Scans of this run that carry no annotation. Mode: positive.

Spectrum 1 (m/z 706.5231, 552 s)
87.046 (5) | 99.081 (4) | 108.087 (10) | 115.078 (8) | 117.093 (9) |
175.136 (13) | 184.076 (10) | 233.182 (5) | 337.108 (7) | 365.140 (100) |
366.145 (19)

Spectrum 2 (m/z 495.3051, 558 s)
494.572 (15) | 495.307 (100) | 495.572 (4)

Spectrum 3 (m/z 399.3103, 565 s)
105.037 (5) | 115.966 (13) | 117.962 (6) | 135.972 (5) | 399.314 (100)

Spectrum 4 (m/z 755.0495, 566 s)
81.033 (26) | 99.081 (37) | 115.076 (57) | 117.090 (60) | 157.105 (28) |
157.126 (48) | 175.134 (54) | 184.075 (44) | 186.125 (57) | 215.148 (44) |
233.176 (45) | 273.191 (20) | 313.202 (21) | 331.217 (30) | 337.105 (22) |
371.238 (19) | 389.255 (69) | 445.276 (21) | 447.299 (100) | 448.301 (20) |
505.340 (55) | 506.343 (29) | 563.383 (47) | 621.421 (52) | 622.425 (23) |
679.462 (53) | 737.511 (44) | 738.505 (19)

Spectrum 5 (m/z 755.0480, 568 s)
99.082 (29) | 115.076 (65) | 117.092 (96) | 157.105 (25) | 157.124 (52) |
175.134 (68) | 184.074 (41) | 185.117 (28) | 186.126 (85) | 215.148 (35) |
233.178 (33) | 244.166 (31) | 313.199 (27) | 337.108 (65) | 371.239 (30) |
387.237 (44) | 389.257 (85) | 445.239 (22) | 447.295 (84) | 448.297 (32) |
505.343 (100) | 506.342 (31) | 561.362 (42) | 563.380 (83) | 621.422 (63) |
622.432 (22) | 679.470 (46) | 737.506 (56)

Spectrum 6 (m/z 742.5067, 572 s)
87.044 (7) | 115.077 (5) | 175.139 (4) | 184.080 (4) | 200.126 (3) |
337.104 (6) | 338.113 (2) | 359.208 (3) | 389.255 (2) | 417.249 (3) |
505.334 (3) | 603.532 (2) | 719.504 (4) | 742.502 (100)

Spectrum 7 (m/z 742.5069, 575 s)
87.046 (8) | 175.135 (6) | 184.076 (5) | 337.111 (13) | 447.298 (8) |
679.471 (5) | 739.579 (5) | 742.503 (100)

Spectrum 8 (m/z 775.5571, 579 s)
99.081 (25) | 115.078 (51) | 117.092 (88) | 157.107 (40) | 157.123 (53) |
175.135 (100) | 186.127 (31) | 215.150 (21) | 233.177 (34) | 291.218 (16) |
313.202 (24) | 331.209 (22) | 337.107 (19) | 389.256 (54) | 390.260 (22) |
445.282 (21) | 447.297 (55) | 503.322 (22) | 505.341 (67) | 506.340 (17) |
563.382 (59) | 564.387 (18) | 619.405 (19) | 621.420 (45) | 622.429 (19) |
679.468 (48) | 680.474 (19) | 737.508 (42)

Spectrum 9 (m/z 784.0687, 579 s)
99.081 (47) | 115.078 (73) | 117.092 (100) | 157.124 (53) | 175.134 (90) |
184.072 (60) | 186.126 (97) | 215.150 (35) | 233.175 (49) | 244.168 (34) |
313.201 (25) | 331.209 (20) | 337.105 (25) | 365.140 (29) | 371.244 (30) |
389.255 (88) | 447.295 (79) | 448.298 (24) | 503.320 (24) | 505.338 (84) |
563.381 (83) | 564.390 (26) | 621.424 (78) | 622.421 (22) | 679.468 (38) |
680.467 (24) | 737.501 (31) | 738.504 (35)

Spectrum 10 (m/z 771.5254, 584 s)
87.042 (4) | 99.080 (5) | 115.078 (9) | 117.092 (8) | 175.136 (6) |
337.101 (6) | 365.140 (5) | 389.250 (5) | 417.251 (5) | 621.420 (3) |
679.474 (4) | 737.507 (4) | 771.523 (100)

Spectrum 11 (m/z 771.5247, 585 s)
87.044 (8) | 175.137 (7) | 186.122 (6) | 337.107 (14) | 771.524 (100)

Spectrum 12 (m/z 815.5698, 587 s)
99.081 (1) | 115.078 (1) | 117.091 (5) | 157.107 (2) | 157.124 (1) |
175.136 (5) | 186.127 (4) | 206.142 (1) | 215.146 (2) | 233.177 (2) |
291.221 (1) | 331.219 (2) | 337.108 (5) | 371.245 (2) | 389.255 (4) |
390.257 (1) | 447.300 (4) | 448.291 (1) | 505.336 (3) | 563.379 (3) |
621.424 (4) | 679.476 (2) | 680.464 (2) | 737.507 (3) | 795.551 (1) |
796.554 (1) | 812.577 (1) | 815.570 (100)

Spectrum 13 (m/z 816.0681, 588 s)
99.083 (1) | 115.076 (2) | 117.093 (2) | 157.103 (2) | 157.125 (2) |
175.134 (4) | 186.126 (3) | 215.151 (1) | 233.176 (2) | 313.197 (1) |
331.210 (1) | 337.108 (4) | 338.107 (1) | 389.251 (3) | 390.257 (1) |
447.294 (4) | 448.295 (1) | 505.335 (3) | 506.338 (1) | 561.361 (1) |
563.379 (3) | 621.426 (4) | 622.420 (1) | 679.471 (3) | 680.470 (2) |
737.512 (2) | 814.559 (9) | 816.070 (100)

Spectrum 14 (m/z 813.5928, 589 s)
99.081 (37) | 117.092 (60) | 157.105 (36) | 175.135 (55) | 186.125 (54) |
215.147 (32) | 233.176 (30) | 313.202 (25) | 331.210 (29) | 337.107 (68) |
389.252 (69) | 447.296 (92) | 448.303 (35) | 503.322 (26) | 505.340 (100) |
563.381 (76) | 564.385 (34) | 621.420 (64) | 622.427 (32) | 679.464 (56) |
680.464 (26) | 737.515 (36) | 738.510 (29) | 795.546 (29) | 811.070 (27) |
811.320 (32) | 811.573 (28) | 811.828 (30)

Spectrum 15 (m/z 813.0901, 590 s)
99.081 (44) | 117.092 (98) | 137.111 (23) | 157.108 (34) | 157.124 (63) |
175.135 (80) | 186.126 (66) | 215.147 (26) | 233.177 (54) | 244.171 (33) |
331.211 (34) | 337.110 (57) | 371.241 (28) | 389.252 (59) | 445.281 (25) |
447.295 (86) | 503.323 (22) | 505.336 (78) | 506.343 (29) | 563.382 (68) |
564.389 (26) | 621.420 (74) | 622.425 (22) | 679.467 (100) | 737.505 (44) |
795.549 (46) | 796.549 (33) | 811.330 (23)

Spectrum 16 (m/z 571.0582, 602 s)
174.075 (7) | 203.095 (11) | 204.093 (9) | 249.065 (6) | 337.108 (5) |
389.256 (6) | 447.292 (5) | 571.061 (100)

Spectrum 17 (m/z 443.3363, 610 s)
179.071 (9) | 315.103 (10) | 389.171 (8) | 441.323 (7) | 443.338 (100)

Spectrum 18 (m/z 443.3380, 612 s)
179.065 (4) | 259.041 (7) | 315.096 (7) | 389.167 (7) | 441.321 (8) |
443.337 (100)

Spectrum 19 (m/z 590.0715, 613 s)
117.092 (3) | 175.072 (3) | 203.094 (4) | 209.032 (3) | 232.115 (5) |
249.066 (2) | 261.135 (2) | 389.254 (3) | 423.185 (2) | 447.294 (6) |
563.379 (7) | 587.545 (2) | 590.068 (100)

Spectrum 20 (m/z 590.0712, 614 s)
99.082 (2) | 117.091 (2) | 155.079 (4) | 174.075 (7) | 175.074 (2) |
203.099 (3) | 204.092 (3) | 207.020 (2) | 209.030 (2) | 232.111 (3) |
233.113 (2) | 249.062 (4) | 307.106 (2) | 309.101 (2) | 365.148 (3) |
389.253 (4) | 409.271 (2) | 447.301 (2) | 481.227 (2) | 496.834 (2) |
505.339 (2) | 506.348 (2) | 563.381 (3) | 587.555 (2) | 590.069 (100)

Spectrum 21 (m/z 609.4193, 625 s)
99.082 (2) | 117.092 (3) | 174.071 (3) | 175.075 (2) | 175.135 (3) |
209.032 (2) | 232.114 (4) | 251.062 (2) | 366.144 (1) | 380.249 (3) |
389.252 (4) | 409.266 (2) | 438.287 (4) | 447.294 (5) | 467.320 (1) |
496.323 (2) | 505.337 (4) | 539.279 (1) | 563.383 (4) | 609.417 (100)

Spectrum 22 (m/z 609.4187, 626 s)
99.081 (2) | 115.075 (2) | 117.091 (3) | 155.079 (1) | 174.075 (4) |
175.069 (2) | 175.135 (2) | 203.095 (3) | 204.094 (1) | 209.032 (1) |
232.119 (2) | 247.046 (2) | 249.065 (3) | 251.064 (1) | 313.201 (2) |
331.212 (2) | 380.751 (2) | 387.241 (2) | 389.251 (4) | 390.258 (1) |
438.283 (2) | 447.294 (3) | 467.315 (3) | 505.341 (2) | 506.340 (1) |
525.362 (2) | 563.382 (5) | 609.418 (100)

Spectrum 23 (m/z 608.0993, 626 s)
115.076 (28) | 117.094 (53) | 154.057 (30) | 155.077 (28) | 174.075 (54) |
175.135 (35) | 203.092 (82) | 232.114 (68) | 233.112 (30) | 233.174 (27) |
251.062 (28) | 255.160 (30) | 331.210 (48) | 351.227 (66) | 365.150 (41) |
371.244 (29) | 389.254 (100) | 409.266 (70) | 429.286 (34) | 438.285 (48) |
447.295 (84) | 467.318 (57) | 467.825 (37) | 487.342 (27) | 505.337 (82) |
525.354 (34) | 563.377 (60) | 605.420 (27)

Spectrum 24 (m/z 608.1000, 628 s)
115.077 (28) | 117.091 (46) | 156.081 (25) | 174.073 (94) | 175.131 (46) |
203.098 (40) | 232.116 (39) | 233.179 (34) | 249.068 (28) | 313.201 (30) |
313.707 (31) | 331.207 (38) | 380.246 (63) | 389.247 (69) | 400.268 (37) |
409.264 (55) | 438.286 (47) | 438.791 (38) | 447.294 (100) | 467.315 (35) |
467.820 (29) | 496.328 (58) | 505.337 (57) | 525.352 (36) | 539.272 (31) |
563.377 (69) | 564.380 (51) | 603.912 (26)

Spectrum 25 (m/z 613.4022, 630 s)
174.074 (8) | 175.071 (5) | 183.076 (5) | 203.093 (6) | 232.117 (5) |
247.050 (5) | 249.067 (4) | 305.096 (5) | 365.147 (8) | 423.195 (7) |
447.297 (4) | 505.343 (10) | 609.419 (5) | 609.750 (56) | 610.086 (100) |
610.352 (5) | 610.420 (79) | 610.754 (36) | 611.096 (9)

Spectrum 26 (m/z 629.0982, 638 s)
115.078 (2) | 117.093 (5) | 174.075 (5) | 175.136 (3) | 186.126 (2) |
203.093 (3) | 233.114 (2) | 286.885 (2) | 290.160 (2) | 307.118 (2) |
313.200 (2) | 380.250 (4) | 389.250 (3) | 409.271 (3) | 409.778 (2) |
429.290 (2) | 438.295 (2) | 447.291 (5) | 467.310 (3) | 496.329 (4) |
505.336 (7) | 506.331 (2) | 525.354 (2) | 554.375 (2) | 563.382 (5) |
621.424 (5) | 622.420 (2) | 629.098 (100)

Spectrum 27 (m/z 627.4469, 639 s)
117.091 (6) | 155.078 (5) | 157.125 (5) | 174.072 (9) | 175.135 (9) |
186.128 (6) | 215.148 (5) | 232.112 (8) | 261.136 (6) | 331.210 (5) |
351.231 (7) | 380.251 (6) | 389.252 (12) | 409.270 (12) | 438.789 (7) |
447.297 (13) | 448.305 (6) | 496.331 (6) | 505.339 (14) | 525.348 (5) |
525.859 (6) | 542.010 (7) | 560.027 (7) | 563.372 (13) | 621.420 (10) |
623.035 (5) | 624.038 (100) | 625.043 (10)

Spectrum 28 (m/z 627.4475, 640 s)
115.077 (8) | 117.092 (8) | 174.072 (12) | 175.073 (6) | 203.096 (10) |
232.114 (7) | 233.178 (6) | 261.136 (6) | 313.197 (8) | 371.243 (6) |
380.250 (9) | 389.258 (9) | 409.266 (10) | 409.773 (6) | 438.287 (10) |
438.790 (7) | 447.294 (21) | 467.311 (15) | 496.326 (8) | 496.829 (6) |
505.337 (16) | 506.334 (6) | 525.351 (8) | 542.018 (7) | 563.378 (18) |
621.420 (16) | 624.037 (100) | 625.037 (24)

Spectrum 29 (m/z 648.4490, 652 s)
117.091 (7) | 232.118 (3) | 331.209 (3) | 337.107 (64) | 338.109 (10) |
351.231 (4) | 380.253 (3) | 389.254 (6) | 409.272 (6) | 438.293 (4) |
447.295 (9) | 467.314 (3) | 496.336 (4) | 505.337 (5) | 506.335 (3) |
525.353 (5) | 525.851 (3) | 563.377 (4) | 621.429 (4) | 622.423 (3) |
648.447 (100)

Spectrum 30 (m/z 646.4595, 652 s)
117.092 (20) | 157.124 (8) | 175.134 (20) | 186.125 (13) | 233.177 (9) |
313.199 (18) | 337.109 (100) | 351.218 (10) | 351.729 (11) | 371.240 (11) |
380.248 (13) | 380.751 (9) | 389.252 (38) | 409.270 (21) | 437.283 (10) |
438.288 (20) | 438.795 (13) | 447.296 (29) | 448.300 (9) | 467.310 (33) |
467.819 (10) | 496.330 (8) | 505.333 (38) | 554.377 (11) | 563.382 (17) |
583.396 (9) | 583.903 (9) | 621.422 (27)

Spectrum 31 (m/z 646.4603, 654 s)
99.082 (22) | 117.090 (28) | 157.107 (32) | 175.133 (31) | 186.127 (23) |
203.095 (19) | 232.116 (27) | 233.175 (27) | 313.199 (17) | 331.208 (21) |
337.106 (100) | 380.247 (33) | 380.749 (21) | 389.254 (45) | 409.271 (25) |
409.771 (18) | 438.292 (41) | 438.792 (20) | 447.293 (48) | 448.302 (18) |
467.310 (35) | 467.810 (24) | 496.334 (34) | 505.337 (50) | 525.352 (18) |
563.378 (43) | 621.425 (54) | 622.430 (18)

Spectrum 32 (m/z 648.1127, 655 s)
115.077 (2) | 117.092 (4) | 174.073 (2) | 175.134 (5) | 203.094 (3) |
313.200 (3) | 331.210 (2) | 337.107 (24) | 338.111 (4) | 351.229 (4) |
371.242 (2) | 380.244 (3) | 380.753 (3) | 389.251 (10) | 409.271 (4) |
438.290 (7) | 438.790 (4) | 447.293 (8) | 448.299 (3) | 467.311 (5) |
467.811 (3) | 496.334 (3) | 496.844 (3) | 505.335 (8) | 563.378 (6) |
621.422 (7) | 622.425 (4) | 648.112 (100)

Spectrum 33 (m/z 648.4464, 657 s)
117.091 (4) | 157.106 (3) | 175.135 (2) | 203.093 (3) | 337.107 (22) |
338.111 (3) | 342.223 (2) | 351.228 (2) | 371.241 (3) | 380.249 (4) |
380.750 (2) | 389.251 (6) | 409.267 (7) | 409.776 (2) | 438.291 (5) |
438.790 (4) | 447.296 (6) | 467.314 (6) | 496.333 (4) | 496.835 (2) |
505.335 (7) | 525.360 (2) | 554.371 (2) | 563.379 (6) | 564.380 (3) |
621.422 (7) | 622.427 (3) | 648.445 (100)

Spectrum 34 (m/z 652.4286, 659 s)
174.074 (7) | 261.136 (7) | 337.057 (5) | 337.106 (100) | 338.109 (17) |
423.190 (5) | 648.448 (7) | 648.781 (40) | 649.116 (45) | 649.449 (24)

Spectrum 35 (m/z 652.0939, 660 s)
174.073 (4) | 232.114 (7) | 249.065 (7) | 337.107 (100) | 338.111 (17) |
447.290 (4) | 621.425 (6) | 648.116 (8) | 648.445 (68) | 648.783 (83) |
649.115 (49) | 649.449 (20) | 649.783 (5)

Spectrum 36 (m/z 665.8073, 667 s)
117.094 (33) | 156.089 (28) | 157.122 (43) | 175.134 (34) | 215.147 (28) |
233.174 (45) | 244.165 (29) | 313.200 (46) | 331.210 (28) | 351.218 (37) |
380.246 (57) | 380.750 (36) | 389.254 (66) | 409.271 (70) | 409.772 (31) |
438.289 (70) | 447.297 (100) | 467.311 (63) | 487.329 (26) | 496.333 (27) |
497.331 (27) | 505.336 (55) | 525.352 (29) | 563.378 (44) | 564.380 (26) |
612.920 (27) | 621.421 (56) | 663.469 (33)

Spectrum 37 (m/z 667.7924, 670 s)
99.081 (3) | 117.092 (5) | 157.125 (2) | 175.134 (5) | 186.126 (3) |
233.176 (3) | 351.222 (2) | 380.245 (4) | 389.252 (5) | 409.267 (5) |
409.770 (4) | 438.290 (5) | 438.788 (2) | 447.293 (5) | 467.311 (4) |
467.818 (2) | 487.322 (2) | 496.332 (4) | 496.840 (2) | 505.336 (7) |
506.338 (3) | 525.353 (3) | 554.375 (2) | 563.381 (6) | 564.383 (3) |
583.391 (3) | 621.417 (5) | 667.793 (100)

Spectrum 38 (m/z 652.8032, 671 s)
108.087 (11) | 115.078 (5) | 117.092 (8) | 157.122 (4) | 175.136 (7) |
337.106 (100) | 338.110 (23) | 389.250 (4) | 447.291 (5)

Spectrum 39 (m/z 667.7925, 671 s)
115.077 (3) | 117.092 (4) | 157.124 (2) | 175.135 (6) | 186.126 (4) |
203.094 (2) | 233.176 (2) | 313.203 (2) | 331.210 (3) | 351.227 (4) |
371.242 (2) | 380.249 (4) | 380.749 (3) | 389.253 (6) | 409.270 (7) |
409.771 (4) | 438.292 (6) | 438.794 (3) | 447.292 (8) | 467.308 (7) |
467.809 (3) | 496.335 (5) | 505.337 (8) | 525.351 (4) | 554.375 (2) |
563.379 (8) | 621.422 (7) | 667.794 (100)

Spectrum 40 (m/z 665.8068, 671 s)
117.090 (75) | 157.108 (35) | 175.135 (59) | 186.125 (44) | 215.148 (29) |
233.174 (36) | 331.213 (41) | 351.224 (37) | 371.241 (65) | 380.248 (66) |
389.252 (87) | 409.268 (58) | 409.771 (52) | 438.286 (85) | 438.791 (31) |
447.293 (100) | 448.301 (39) | 467.310 (75) | 467.813 (43) | 496.331 (52) |
496.836 (34) | 505.335 (80) | 506.339 (33) | 525.350 (48) | 554.372 (40) |
563.378 (81) | 621.418 (62) | 622.428 (33)

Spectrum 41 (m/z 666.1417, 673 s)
81.034 (31) | 115.076 (24) | 117.092 (41) | 157.106 (25) | 175.135 (45) |
186.126 (54) | 232.115 (23) | 313.200 (34) | 331.208 (26) | 342.222 (34) |
351.229 (28) | 371.245 (28) | 380.251 (48) | 389.253 (79) | 409.269 (68) |
438.290 (56) | 438.793 (37) | 447.298 (100) | 467.312 (58) | 467.811 (34) |
496.335 (54) | 496.827 (29) | 505.338 (82) | 525.356 (50) | 554.369 (33) |
563.380 (46) | 621.419 (76) | 622.431 (36)

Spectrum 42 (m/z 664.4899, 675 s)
117.093 (48) | 157.105 (22) | 175.134 (44) | 186.123 (34) | 233.178 (20) |
331.210 (20) | 351.222 (29) | 371.242 (33) | 380.249 (32) | 380.747 (23) |
389.253 (66) | 409.267 (67) | 409.769 (21) | 438.291 (59) | 438.795 (38) |
447.295 (100) | 448.296 (23) | 467.311 (56) | 467.816 (36) | 496.329 (36) |
505.336 (68) | 506.342 (18) | 525.356 (44) | 525.855 (26) | 554.375 (28) |
563.381 (60) | 621.422 (61) | 622.424 (38)

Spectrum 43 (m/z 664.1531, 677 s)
99.082 (28) | 117.092 (73) | 157.105 (44) | 175.134 (46) | 186.129 (36) |
215.147 (28) | 313.203 (27) | 342.221 (30) | 351.224 (48) | 371.244 (31) |
380.247 (84) | 380.751 (42) | 389.256 (59) | 390.258 (27) | 409.270 (89) |
409.774 (37) | 429.283 (33) | 438.293 (66) | 438.793 (47) | 447.294 (84) |
467.311 (100) | 467.813 (44) | 496.334 (65) | 505.336 (79) | 525.360 (33) |
525.855 (44) | 563.375 (75) | 621.420 (79)

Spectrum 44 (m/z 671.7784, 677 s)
117.091 (7) | 167.055 (6) | 225.039 (6) | 232.113 (9) | 239.095 (8) |
249.059 (6) | 262.134 (5) | 290.159 (5) | 307.110 (6) | 389.253 (4) |
423.191 (8) | 481.231 (5) | 563.379 (7) | 655.355 (4) | 667.472 (4) |
667.789 (13) | 668.128 (100) | 668.459 (79) | 668.799 (43) | 669.140 (8) |
669.472 (7)

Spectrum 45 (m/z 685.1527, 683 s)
87.045 (42) | 117.091 (54) | 157.107 (56) | 175.131 (41) | 233.173 (48) |
337.106 (76) | 351.222 (50) | 380.250 (43) | 389.254 (47) | 409.271 (81) |
438.790 (45) | 447.295 (100) | 467.313 (60) | 505.340 (78) | 525.844 (57) |
554.873 (46) | 563.372 (48) | 583.400 (35) | 619.402 (44) | 621.416 (54) |
679.458 (86)

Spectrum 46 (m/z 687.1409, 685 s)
99.081 (3) | 117.091 (7) | 157.105 (4) | 175.132 (5) | 186.128 (4) |
313.199 (3) | 351.223 (5) | 380.247 (5) | 389.258 (6) | 409.271 (6) |
409.770 (5) | 429.276 (2) | 438.288 (5) | 438.788 (2) | 447.293 (8) |
467.308 (6) | 467.805 (3) | 496.328 (5) | 505.341 (6) | 525.352 (6) |
525.857 (3) | 554.377 (5) | 563.385 (4) | 621.420 (6) | 622.427 (4) |
679.463 (6) | 680.465 (3) | 687.141 (100)

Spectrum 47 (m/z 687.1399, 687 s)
117.094 (5) | 174.074 (2) | 175.130 (3) | 186.124 (3) | 233.174 (2) |
313.201 (3) | 322.210 (3) | 351.222 (3) | 380.249 (3) | 389.251 (5) |
409.271 (9) | 429.282 (2) | 438.287 (8) | 438.792 (4) | 447.294 (8) |
467.311 (5) | 467.814 (3) | 496.335 (5) | 496.833 (3) | 505.335 (7) |
525.358 (3) | 525.852 (2) | 563.384 (5) | 603.412 (2) | 621.417 (3) |
679.460 (8) | 680.463 (3) | 687.141 (100)

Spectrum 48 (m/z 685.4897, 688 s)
117.094 (58) | 157.104 (36) | 157.126 (41) | 175.134 (31) | 233.173 (32) |
244.167 (32) | 313.202 (35) | 351.228 (36) | 371.241 (35) | 380.248 (55) |
389.258 (73) | 409.268 (78) | 409.770 (34) | 438.293 (74) | 438.790 (39) |
447.299 (85) | 467.312 (70) | 467.816 (46) | 496.331 (38) | 496.837 (38) |
505.338 (100) | 506.339 (38) | 525.353 (59) | 525.853 (36) | 563.376 (58) |
621.422 (63) | 679.464 (81) | 680.468 (41)

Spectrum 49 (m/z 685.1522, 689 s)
99.081 (27) | 117.092 (67) | 157.107 (27) | 175.137 (35) | 233.175 (46) |
313.203 (33) | 331.211 (36) | 342.225 (27) | 380.250 (39) | 389.256 (61) |
409.270 (60) | 409.770 (28) | 429.282 (27) | 438.290 (64) | 438.792 (64) |
447.298 (80) | 467.310 (75) | 467.813 (43) | 496.334 (52) | 496.834 (31) |
505.339 (59) | 525.353 (28) | 525.847 (27) | 554.382 (31) | 554.875 (30) |
563.377 (65) | 621.421 (58) | 679.462 (100)

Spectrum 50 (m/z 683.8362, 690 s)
99.082 (30) | 117.091 (89) | 175.134 (77) | 186.126 (51) | 233.178 (36) |
313.201 (38) | 337.105 (38) | 338.108 (43) | 365.138 (64) | 366.142 (90) |
371.245 (33) | 380.253 (48) | 389.249 (55) | 409.269 (98) | 409.769 (40) |
438.292 (55) | 438.793 (66) | 447.295 (83) | 467.309 (88) | 467.812 (40) |
496.333 (57) | 496.830 (31) | 505.336 (100) | 525.348 (42) | 563.378 (85) |
621.419 (74) | 679.461 (90) | 680.467 (37)

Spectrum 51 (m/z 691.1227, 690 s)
117.091 (4) | 174.074 (4) | 203.096 (6) | 232.116 (4) | 307.108 (4) |
389.258 (5) | 505.341 (6) | 679.457 (4) | 686.815 (4) | 687.137 (24) |
687.474 (98) | 687.810 (100) | 688.144 (48) | 688.480 (12) | 688.810 (6)

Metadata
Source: Homo sapiens
Acquired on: maXis
Preparation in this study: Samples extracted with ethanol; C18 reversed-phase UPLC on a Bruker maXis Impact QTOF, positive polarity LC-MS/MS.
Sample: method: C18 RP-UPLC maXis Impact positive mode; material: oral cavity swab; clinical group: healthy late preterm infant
